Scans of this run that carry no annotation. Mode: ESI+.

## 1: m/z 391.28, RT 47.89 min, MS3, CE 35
mz abundance
374.1998 1.000
245.1772 0.270

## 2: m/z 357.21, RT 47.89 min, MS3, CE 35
mz abundance
312.2236 1.000
187.0220 0.722
159.1113 0.518
171.0566 0.379
258.1380 0.255
339.2173 0.140
322.2735 0.085
170.0038 0.054
142.9131 0.038
197.1043 0.037
314.2876 0.034
286.2690 0.032
241.0581 0.030
169.2057 0.021
329.1951 0.021
313.2551 0.020

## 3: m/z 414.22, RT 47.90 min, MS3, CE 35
mz abundance
386.2517 1.000
258.1545 0.411
369.1540 0.209
228.0976 0.102
396.2467 0.091
370.3778 0.069
343.1770 0.059
159.0228 0.046
379.3383 0.040
197.0605 0.025
315.2327 0.025
183.0733 0.023
371.3609 0.023
298.1806 0.021

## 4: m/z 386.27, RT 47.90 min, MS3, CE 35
mz abundance
369.2798 1.000
298.1607 0.772
368.3445 0.095
270.1774 0.074
255.1970 0.068
159.0417 0.054
228.0608 0.049
230.0976 0.027
351.2315 0.025

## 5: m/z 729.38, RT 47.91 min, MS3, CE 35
mz abundance
711.3979 1.000
548.3548 0.790
447.2335 0.434
469.3039 0.231
530.2941 0.221
261.1267 0.199
288.0323 0.175
520.3734 0.155
693.2516 0.087
451.1552 0.074
452.2051 0.073
503.3944 0.071
233.2614 0.058
504.4138 0.050
642.3392 0.043
479.4988 0.041
683.2979 0.040
402.2121 0.036

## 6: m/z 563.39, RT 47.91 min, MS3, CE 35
mz abundance
535.4634 1.000
450.3202 0.798
351.3287 0.422
323.1386 0.157
466.4794 0.084
545.1913 0.073
434.3511 0.050
464.3050 0.050
252.1920 0.038
474.2849 0.037
269.3773 0.036
432.4772 0.025
305.6808 0.023
253.9174 0.023
518.4384 0.022
325.3205 0.020

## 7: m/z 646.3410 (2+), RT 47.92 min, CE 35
mz abundance
729.3593 1.000
563.4011 0.649
1009.6312 0.206
1110.5791 0.177
531.3324 0.153
1079.5918 0.089
1061.5143 0.085
628.3237 0.062
823.4086 0.044
555.7535 0.042
283.1912 0.034
794.3364 0.026
540.3362 0.025
514.3691 0.024
411.2907 0.022
898.5400 0.020

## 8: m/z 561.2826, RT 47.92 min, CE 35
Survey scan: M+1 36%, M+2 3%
mz abundance
391.2223 1.000
357.1536 0.365
312.1035 0.151
374.1650 0.144
543.2789 0.118
515.3472 0.054
245.1331 0.046
401.2423 0.029
462.3167 0.029
445.1293 0.026

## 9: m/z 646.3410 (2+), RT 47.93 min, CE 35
mz abundance
729.3488 1.000
563.4031 0.890
531.4255 0.224
1009.5496 0.212
1110.6554 0.204
730.3572 0.102
1079.5338 0.074
1061.6455 0.067
283.1542 0.051
555.7764 0.047
564.4263 0.042
1010.5500 0.041
540.2837 0.041
823.4145 0.034
628.3007 0.028
1111.7822 0.027
794.5776 0.026

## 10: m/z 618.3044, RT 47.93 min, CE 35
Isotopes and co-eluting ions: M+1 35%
mz abundance
414.1839 1.000
386.2220 0.346
391.2401 0.185
415.2645 0.177
600.3090 0.129
369.1316 0.122
462.2031 0.076
387.2314 0.072
258.0505 0.063
601.2781 0.052
392.2511 0.039
370.2479 0.029
228.0449 0.027
298.1543 0.026
374.1889 0.022

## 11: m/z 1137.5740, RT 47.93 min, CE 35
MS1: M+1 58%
mz abundance
1119.5388 1.000
1120.8339 0.526
1024.4529 0.411
1055.7175 0.365
929.1549 0.287
981.8224 0.275
908.4841 0.247
999.1102 0.242
1076.7003 0.227
1022.3945 0.226
1122.7767 0.224
657.0368 0.199
990.9481 0.188
702.4950 0.182
708.4031 0.182
735.5012 0.178
621.3205 0.165
1125.4385 0.151

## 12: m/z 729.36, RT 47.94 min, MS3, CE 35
mz abundance
548.3128 1.000
711.4543 0.905
447.1575 0.291
530.3370 0.281
469.2865 0.214
288.1284 0.153
520.4272 0.149
693.3072 0.111
261.1203 0.109
504.4224 0.104
451.2812 0.094
452.4006 0.075
642.4634 0.071
614.5218 0.060
683.4504 0.049
362.1121 0.048
632.4578 0.038
429.3157 0.033

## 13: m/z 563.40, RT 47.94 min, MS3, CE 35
mz abundance
535.4024 1.000
450.2772 0.871
351.2368 0.784
323.2711 0.165
466.3571 0.144
545.4897 0.099
474.3722 0.060
464.2347 0.060
269.2294 0.049
252.0292 0.047
422.2518 0.037
254.0975 0.028
212.9929 0.028
434.4614 0.026
518.3672 0.023
450.9376 0.022

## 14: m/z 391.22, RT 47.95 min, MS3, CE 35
mz abundance
374.1422 1.000
245.1284 0.281

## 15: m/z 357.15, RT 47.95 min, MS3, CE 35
mz abundance
312.1078 1.000
187.1065 0.601
159.1060 0.310
170.9753 0.278
258.1422 0.209
197.1368 0.102
339.2708 0.077
143.0568 0.067
170.1674 0.047
169.0627 0.034
187.9522 0.027
322.2757 0.025

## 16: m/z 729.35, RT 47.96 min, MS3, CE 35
mz abundance
548.2986 1.000
711.3168 0.920
447.2571 0.545
469.2032 0.188
530.3855 0.176
693.3570 0.144
503.4405 0.129
520.2390 0.101
261.1888 0.096
288.0599 0.086
504.2776 0.077
451.2505 0.062
233.2115 0.061
429.3683 0.049
683.5550 0.045
260.5823 0.041
642.4028 0.037
452.2780 0.037

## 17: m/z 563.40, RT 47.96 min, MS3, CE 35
mz abundance
535.3974 1.000
450.2935 0.818
351.2889 0.719
323.2463 0.214
545.4819 0.126
464.2953 0.099
434.4521 0.059
466.3161 0.058
269.2342 0.036
254.1566 0.036
422.5590 0.021
252.2310 0.021

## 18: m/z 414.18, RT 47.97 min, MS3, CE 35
mz abundance
386.1999 1.000
258.1662 0.394
369.1428 0.168
396.3248 0.094
228.0854 0.085
370.3162 0.082
343.2509 0.043
379.2623 0.039
159.0251 0.031
197.1741 0.025
315.1464 0.022

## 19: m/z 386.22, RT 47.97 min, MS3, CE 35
mz abundance
369.1303 1.000
298.0759 0.823
270.1898 0.111
255.1495 0.099
159.0349 0.073
228.0729 0.066
351.1743 0.027

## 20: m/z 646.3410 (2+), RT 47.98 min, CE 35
mz abundance
729.4238 1.000
563.3886 0.704
1009.5571 0.219
1110.6752 0.179
531.3511 0.160
1079.5403 0.072
1061.5448 0.059
628.3177 0.054
823.5909 0.040
555.8263 0.038
283.2461 0.031
982.5584 0.027
540.3055 0.020

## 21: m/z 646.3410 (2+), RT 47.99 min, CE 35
mz abundance
729.3305 1.000
563.3896 0.847
1009.5572 0.222
531.4081 0.185
1110.6084 0.184
730.4813 0.085
1079.5157 0.079
1061.5813 0.068
555.7792 0.051
628.3450 0.039
283.1646 0.037
1010.6111 0.035
1111.5687 0.034
564.3890 0.032
823.5671 0.032
540.3239 0.029
898.4487 0.029

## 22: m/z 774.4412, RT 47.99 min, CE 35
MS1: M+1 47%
mz abundance
588.2637 1.000
475.2020 0.122
560.3502 0.024
570.4323 0.022

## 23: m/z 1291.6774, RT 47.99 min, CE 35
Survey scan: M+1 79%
mz abundance
1079.5494 1.000
729.3851 0.047
1110.6002 0.034
1009.5957 0.029

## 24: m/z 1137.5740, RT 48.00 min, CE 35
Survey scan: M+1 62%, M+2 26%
mz abundance
1021.4044 1.000
1118.5529 0.525
1003.3870 0.457
1119.4933 0.399
971.5667 0.392
1020.0469 0.317
889.5917 0.299
1075.9222 0.272
794.4130 0.261
909.6785 0.238
1004.4783 0.234
660.1381 0.210
1092.8230 0.203
793.3620 0.199
884.4744 0.182
1077.5679 0.180
898.2522 0.177
1006.5898 0.176

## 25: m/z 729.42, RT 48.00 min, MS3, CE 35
mz abundance
548.3528 1.000
711.4142 0.993
447.2133 0.451
469.2909 0.217
530.2706 0.215
693.3823 0.200
520.2208 0.133
451.2123 0.129
288.1502 0.128
261.2275 0.111
452.2507 0.092
504.3504 0.092
503.4191 0.081
260.5595 0.058
362.2288 0.044
642.3157 0.044
233.0294 0.038
402.3141 0.038

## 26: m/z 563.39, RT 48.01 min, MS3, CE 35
mz abundance
535.4476 1.000
450.3088 0.757
351.3235 0.719
545.5097 0.114
422.3917 0.099
323.5005 0.097
466.2415 0.089
322.8874 0.069
434.4100 0.068
436.4532 0.051
252.1318 0.048
464.2895 0.046
448.7662 0.044
269.2012 0.032
447.3414 0.025
254.0929 0.023
474.2555 0.021
368.3501 0.020

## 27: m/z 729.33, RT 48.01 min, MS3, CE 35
mz abundance
548.2062 1.000
711.3962 0.855
447.2473 0.414
530.4058 0.235
469.2509 0.192
288.0580 0.150
693.4165 0.148
520.3443 0.111
261.1746 0.104
452.3173 0.094
503.3333 0.086
504.3311 0.085
402.1661 0.053
451.2584 0.052
429.3348 0.043
642.4052 0.040
683.5081 0.038
502.5027 0.032

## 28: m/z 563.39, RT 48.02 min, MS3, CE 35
mz abundance
535.4949 1.000
450.4065 0.651
351.2050 0.650
323.2870 0.141
434.3267 0.097
545.4572 0.096
464.3916 0.068
466.3119 0.066
422.3897 0.050
449.3473 0.034
252.0990 0.029
519.3561 0.029
269.3232 0.023
518.3204 0.021
438.4312 0.021
226.1819 0.020

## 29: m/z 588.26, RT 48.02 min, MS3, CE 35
mz abundance
475.1607 1.000
560.3516 0.283
570.2225 0.138
457.1523 0.086
543.3705 0.086
360.1702 0.066
542.1680 0.059
376.1603 0.058
261.1316 0.043
489.0950 0.034
473.3309 0.032
441.2480 0.029
429.1426 0.029
328.1149 0.026
447.1005 0.023
315.1698 0.020

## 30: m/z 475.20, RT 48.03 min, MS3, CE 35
mz abundance
376.1584 1.000
447.3581 0.654
388.3904 0.111
362.2231 0.078
330.9729 0.053
228.9627 0.040
219.2908 0.039
358.2269 0.034
446.7345 0.031
430.4117 0.026
247.2610 0.025
457.9831 0.022
429.5890 0.022

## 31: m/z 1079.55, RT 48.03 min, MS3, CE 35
mz abundance
729.3325 1.000
982.4980 0.387
1061.5225 0.358
797.4403 0.318
711.3793 0.314
548.3313 0.264
880.4878 0.213
447.2191 0.171
603.4360 0.168
898.4781 0.165
704.4107 0.138
885.3271 0.128
611.4561 0.125
351.1101 0.110
769.5580 0.101
992.5985 0.093
916.3822 0.080
700.3904 0.078

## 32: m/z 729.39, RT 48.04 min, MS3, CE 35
mz abundance
548.3260 1.000
711.2104 0.553
469.2336 0.264
447.1040 0.217
504.7532 0.152
693.4346 0.137
451.4896 0.108
530.1961 0.096
433.1595 0.094
419.3437 0.086
642.5308 0.053
429.3278 0.052
288.2686 0.051
632.2918 0.044
261.5244 0.042
479.5815 0.041
360.5155 0.036
329.2823 0.031

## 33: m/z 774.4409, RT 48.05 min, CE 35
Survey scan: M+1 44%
mz abundance
588.2662 1.000
475.1898 0.161
560.4311 0.021

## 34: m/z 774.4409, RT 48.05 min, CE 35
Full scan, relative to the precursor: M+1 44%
mz abundance
589.2681 1.000
588.2930 0.896
475.2391 0.155
476.2968 0.145
561.3859 0.027
560.2418 0.023

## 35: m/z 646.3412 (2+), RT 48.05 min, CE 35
mz abundance
729.3657 1.000
563.3666 0.807
1110.5430 0.201
531.3322 0.185
1009.6069 0.177
730.3691 0.102
1079.4740 0.078
1061.6316 0.074
555.7279 0.049
1010.6963 0.036
898.5844 0.031
564.4954 0.030
823.5965 0.030
1111.5582 0.029
531.9865 0.027
283.1402 0.026
628.3522 0.025

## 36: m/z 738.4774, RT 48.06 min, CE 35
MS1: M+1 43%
mz abundance
538.3503 1.000
328.3463 0.454
607.4183 0.267
720.6434 0.261
411.3254 0.114
407.2851 0.052
508.3650 0.048
720.0361 0.045
701.5513 0.024
625.7897 0.022

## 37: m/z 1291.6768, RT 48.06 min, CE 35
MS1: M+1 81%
mz abundance
1079.5240 1.000
729.3920 0.048
1009.6244 0.037
1110.4814 0.028

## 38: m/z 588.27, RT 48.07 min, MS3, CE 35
mz abundance
475.1601 1.000
560.3985 0.285
570.2798 0.189
457.1384 0.088
542.1484 0.076
360.3085 0.055
543.2375 0.049
376.2255 0.048
489.1269 0.047
429.2952 0.042
261.0756 0.038
473.2419 0.032
447.1345 0.031
328.2482 0.029
441.3386 0.022

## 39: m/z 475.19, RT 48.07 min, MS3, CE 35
mz abundance
376.1510 1.000
447.1411 0.473
388.2114 0.091
362.1700 0.078
261.1371 0.055
228.9680 0.051
247.1147 0.047
330.7766 0.047
430.1879 0.044
218.9998 0.024

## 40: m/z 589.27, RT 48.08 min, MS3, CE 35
mz abundance
475.1546 1.000
476.2584 0.347
560.3273 0.330
570.2766 0.293
561.3074 0.150
571.3214 0.117
360.0852 0.105
457.1396 0.088
473.1891 0.078
542.2045 0.073
261.1361 0.065
543.2751 0.056
328.2644 0.055
376.1258 0.048
441.1364 0.046
429.0731 0.042
489.2118 0.034
458.1093 0.031

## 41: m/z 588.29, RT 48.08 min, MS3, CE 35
mz abundance
475.2297 1.000
560.3145 0.262
570.3200 0.177
457.1376 0.099
542.1820 0.090
543.3613 0.066
328.2574 0.054
360.1371 0.051
375.9589 0.046
489.1914 0.041
441.2235 0.038
447.2172 0.027
473.3184 0.026
429.2289 0.025
261.0997 0.020

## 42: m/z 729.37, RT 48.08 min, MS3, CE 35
mz abundance
548.2693 1.000
711.3085 0.652
447.1617 0.439
469.3425 0.256
530.3563 0.244
261.1236 0.121
693.2531 0.110
288.1385 0.086
520.3685 0.086
503.3411 0.082
642.2100 0.058
402.0071 0.052
566.4034 0.048
233.1349 0.045
451.3085 0.042
429.4346 0.034
504.4129 0.033
362.3826 0.028

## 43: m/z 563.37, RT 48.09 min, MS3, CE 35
mz abundance
535.4952 1.000
450.3567 0.607
351.2350 0.528
323.2809 0.134
464.1879 0.112
545.5652 0.082
466.3298 0.059
269.0793 0.044
434.4293 0.039
422.2828 0.037
474.5149 0.027
252.0620 0.024
446.4557 0.023
494.4374 0.022

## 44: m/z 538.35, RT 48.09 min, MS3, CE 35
mz abundance
328.3029 1.000
407.2739 0.239
197.0600 0.154
520.4560 0.077
169.0529 0.056
441.4712 0.043
211.0630 0.031
492.3489 0.030
379.2971 0.027
310.3467 0.026

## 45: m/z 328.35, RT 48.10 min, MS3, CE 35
mz abundance
197.0780 1.000
169.2054 0.323
310.0769 0.051
284.2560 0.035

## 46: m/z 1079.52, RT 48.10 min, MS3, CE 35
mz abundance
729.3030 1.000
982.4629 0.319
548.2262 0.276
1061.5283 0.273
797.4244 0.229
711.4451 0.204
898.5458 0.175
603.3787 0.156
447.2578 0.134
880.4707 0.130
530.2833 0.127
769.4594 0.105
704.3745 0.099
611.4453 0.091
351.3011 0.079
885.3160 0.079
854.5212 0.075
451.2567 0.070

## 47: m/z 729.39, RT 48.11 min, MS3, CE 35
mz abundance
469.3391 1.000
711.4318 0.938
548.3907 0.880
447.1991 0.549
693.1861 0.293
402.1535 0.251
520.1731 0.221
287.9987 0.156
530.2864 0.138
344.4824 0.103
504.5977 0.100
566.5100 0.075
260.1538 0.066
261.1023 0.064
429.2618 0.059
513.5063 0.059
233.3678 0.056
362.2650 0.047

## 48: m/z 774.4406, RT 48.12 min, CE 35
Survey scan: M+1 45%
mz abundance
588.2581 1.000
475.2043 0.163
560.2969 0.027

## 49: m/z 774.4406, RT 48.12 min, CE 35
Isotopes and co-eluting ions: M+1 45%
mz abundance
589.2444 1.000
588.2923 0.770
475.1351 0.141
476.1826 0.110
561.2924 0.029

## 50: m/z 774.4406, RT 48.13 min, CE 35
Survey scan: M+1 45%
mz abundance
590.2982 1.000
589.3951 0.729
588.3257 0.192
476.1769 0.150
475.2248 0.112
477.2920 0.102
758.3111 0.062
351.2828 0.039
663.3006 0.037
556.4470 0.026
687.3979 0.024
562.1875 0.024
377.4305 0.023
611.4351 0.023
564.6976 0.023
574.1700 0.022
571.2269 0.021

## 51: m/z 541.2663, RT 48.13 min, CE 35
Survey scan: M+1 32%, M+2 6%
mz abundance
376.1700 1.000
348.3121 0.518
523.3430 0.393
477.2963 0.305
330.1940 0.224
313.3025 0.156
428.1809 0.135
358.0370 0.131
359.1758 0.114
505.2626 0.112
410.2764 0.102
263.0846 0.086
495.2628 0.047
331.1808 0.047
235.0698 0.039
394.3658 0.033
229.1777 0.031
522.6004 0.030

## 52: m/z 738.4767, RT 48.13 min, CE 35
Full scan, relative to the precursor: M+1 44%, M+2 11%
mz abundance
538.3237 1.000
328.2737 0.385
607.4927 0.293
720.4601 0.200
411.2458 0.064
589.4010 0.044
407.3438 0.039
383.3542 0.036
508.4144 0.029
692.3484 0.026

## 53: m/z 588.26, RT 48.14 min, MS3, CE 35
mz abundance
475.1784 1.000
560.3925 0.256
570.2767 0.163
457.1735 0.096
360.1774 0.074
542.1993 0.066
543.3592 0.048
489.2794 0.044
473.3112 0.042
376.1912 0.040
261.2108 0.040
328.2111 0.038
441.2111 0.035
315.2406 0.028
429.1773 0.027
447.2253 0.024

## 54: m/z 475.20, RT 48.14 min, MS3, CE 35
mz abundance
376.1880 1.000
447.2511 0.571
388.3183 0.123
331.0428 0.084
247.1116 0.060
362.2266 0.055
430.2500 0.038
219.2736 0.035
260.9014 0.029
429.2752 0.025
446.6448 0.024

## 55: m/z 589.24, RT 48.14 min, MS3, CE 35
mz abundance
475.1838 1.000
476.1815 0.637
560.3262 0.239
561.4129 0.186
570.2693 0.175
571.3917 0.150
543.2720 0.139
457.2747 0.104
542.2349 0.097
360.1944 0.096
261.1435 0.069
458.2065 0.067
474.4382 0.061
544.3754 0.055
429.2025 0.052
489.1033 0.048
473.2863 0.038
377.2556 0.033

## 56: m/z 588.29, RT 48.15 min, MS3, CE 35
mz abundance
475.1519 1.000
560.4003 0.227
570.2361 0.151
457.1702 0.085
542.1446 0.074
543.3635 0.068
376.0906 0.055
360.2364 0.053
261.0305 0.050
489.2204 0.039
441.2762 0.029
473.2717 0.027
447.1974 0.023
429.3071 0.021
328.1246 0.021
445.2326 0.021

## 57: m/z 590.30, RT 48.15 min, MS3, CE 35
mz abundance
477.3115 1.000
476.3803 0.677
562.3111 0.276
458.2823 0.112
560.7902 0.110
572.2311 0.106
475.1777 0.103
544.2112 0.097
459.2054 0.073
489.8129 0.062
545.4319 0.061
571.3687 0.059
360.1926 0.054
329.1601 0.052
362.2495 0.051
443.3867 0.050
543.2214 0.049
328.2673 0.047

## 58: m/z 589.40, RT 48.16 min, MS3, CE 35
mz abundance
476.1647 1.000
475.3907 0.560
561.5666 0.296
571.3110 0.276
560.9578 0.132
474.2230 0.117
543.3533 0.085
261.0817 0.083
448.1571 0.076
526.8943 0.075
458.0112 0.074
360.2079 0.074
441.3459 0.070
490.4232 0.070
499.4722 0.062
470.5172 0.061
472.0955 0.053
343.2131 0.050

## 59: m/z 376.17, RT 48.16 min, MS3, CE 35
mz abundance
330.2275 1.000
358.0290 0.291
348.2016 0.282
359.1646 0.151
331.2617 0.086
263.0618 0.031

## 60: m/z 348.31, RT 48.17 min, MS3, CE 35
mz abundance
331.1816 1.000
235.1566 0.538
188.1571 0.175
330.2026 0.143
234.1693 0.122
119.9777 0.096
229.0159 0.086
292.0771 0.070
183.0611 0.054
302.1748 0.029
132.0755 0.025

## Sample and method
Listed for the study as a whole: food metagenome, blank sample
Instrument: LTQ-FT (Thermo Fisher Scientific)
Run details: organism: food metagenome; food: Natto
Data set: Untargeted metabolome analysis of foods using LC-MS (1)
